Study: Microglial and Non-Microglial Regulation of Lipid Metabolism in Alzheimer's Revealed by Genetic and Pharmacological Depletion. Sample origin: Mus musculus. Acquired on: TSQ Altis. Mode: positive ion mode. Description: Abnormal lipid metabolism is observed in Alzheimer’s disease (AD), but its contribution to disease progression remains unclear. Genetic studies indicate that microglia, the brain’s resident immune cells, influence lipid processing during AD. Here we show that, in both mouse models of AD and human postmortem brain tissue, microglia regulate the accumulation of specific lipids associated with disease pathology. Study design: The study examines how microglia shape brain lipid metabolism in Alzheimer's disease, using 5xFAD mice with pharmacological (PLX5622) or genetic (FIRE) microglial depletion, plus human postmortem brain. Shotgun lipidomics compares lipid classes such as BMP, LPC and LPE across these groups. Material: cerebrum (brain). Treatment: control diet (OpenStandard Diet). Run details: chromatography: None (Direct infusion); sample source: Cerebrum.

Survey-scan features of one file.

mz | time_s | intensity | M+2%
512.9 | 19 | 3.5e5 | -
537.0 | 19 | 2.7e5 | -
505.6 | 19 | 2.3e5 | -
506.6 | 19 | 2.1e5 | -
522.9 | 19 | 1.9e5 | -
517.7 | 20 | 3.9e5 | -
551.0 | 20 | 2.6e5 | -
538.8 | 20 | 2.3e5 | -
581.1 | 20 | 2.1e5 | -
642.9 | 20 | 2.0e5 | -
612.8 | 20 | 1.9e5 | -
510.5 | 21 | 3.1e5 | -
515.8 | 21 | 2.6e5 | -
543.8 | 21 | 2.5e5 | -
555.0 | 21 | 2.3e5 | -
747.9 | 21 | 2.1e5 | -
500.3 | 21 | 2.1e5 | -
541.7 | 21 | 1.9e5 | -
523.6 | 22 | 2.7e5 | -
773.8 | 22 | 2.6e5 | -
553.8 | 22 | 2.4e5 | -
511.8 | 22 | 2.0e5 | -
635.9 | 22 | 2.0e5 | -
557.2 | 23 | 2.5e5 | -
550.5 | 23 | 2.3e5 | -
613.5 | 48 | 1.8e7 | 20
617.4 | 48 | 4.2e6 | -
657.5 | 48 | 3.5e6 | -
625.4 | 48 | 3.5e6 | -
624.4 | 48 | 3.2e6 | -
651.5 | 48 | 3.2e6 | -
685.3 | 48 | 2.9e6 | -
621.4 | 48 | 2.9e6 | -
612.4 | 48 | 2.9e6 | -
667.3 | 48 | 2.6e6 | -
609.4 | 48 | 2.5e6 | -
701.5 | 48 | 2.4e6 | -
970.6 | 48 | 2.3e6 | 24
695.5 | 48 | 2.3e6 | -
623.4 | 48 | 2.2e6 | -
652.5 | 48 | 2.2e6 | -
629.4 | 48 | 2.1e6 | -
750.4 | 48 | 2.1e6 | -
745.5 | 48 | 2.0e6 | -
715.5 | 48 | 1.9e6 | -
705.5 | 48 | 1.9e6 | -
739.5 | 48 | 1.9e6 | -
610.3 | 48 | 1.8e6 | -
747.5 | 48 | 1.8e6 | -
783.6 | 48 | 1.7e6 | -
661.4 | 48 | 1.6e6 | -
649.3 | 48 | 1.5e6 | -
679.3 | 48 | 1.5e6 | -
619.4 | 48 | 1.5e6 | -
663.4 | 48 | 1.4e6 | -
703.4 | 48 | 1.3e6 | -
673.5 | 48 | 1.3e6 | -
759.5 | 48 | 1.3e6 | -
709.4 | 48 | 1.2e6 | -
665.5 | 48 | 1.1e6 | -
643.4 | 48 | 1.1e6 | -
620.4 | 48 | 1.1e6 | -
640.4 | 48 | 1.1e6 | -
815.6 | 48 | 1.1e6 | -
727.4 | 48 | 1.1e6 | -
688.5 | 48 | 1.1e6 | -
689.4 | 48 | 1.1e6 | -
752.4 | 48 | 1.0e6 | -
717.5 | 48 | 9.0e5 | -
753.5 | 48 | 8.7e5 | -
731.5 | 48 | 8.6e5 | -
641.4 | 48 | 7.8e5 | -
683.5 | 48 | 7.7e5 | -
647.4 | 48 | 7.1e5 | -
712.5 | 48 | 7.0e5 | -
719.5 | 48 | 6.9e5 | -
777.5 | 48 | 6.7e5 | -
730.5 | 48 | 6.5e5 | -
711.4 | 48 | 6.5e5 | -
874.5 | 48 | 6.3e5 | -
684.4 | 48 | 6.2e5 | -
642.4 | 48 | 5.8e5 | -
639.4 | 48 | 5.7e5 | -
721.5 | 48 | 5.5e5 | -
648.4 | 48 | 5.3e5 | -
801.5 | 48 | 4.9e5 | -
889.2 | 48 | 4.8e5 | -
726.5 | 48 | 4.5e5 | -
823.3 | 48 | 3.0e5 | -
844.7 | 48 | 3.0e5 | -
988.6 | 48 | 2.9e5 | -
772.4 | 48 | 2.8e5 | -
998.6 | 48 | 2.7e5 | -
871.5 | 48 | 2.5e5 | -
895.3 | 48 | 2.2e5 | -
732.3 | 49 | 5.7e6 | -
544.3 | 49 | 5.0e6 | 15
655.4 | 49 | 3.5e6 | -
611.4 | 49 | 3.5e6 | -
627.4 | 49 | 2.8e6 | -
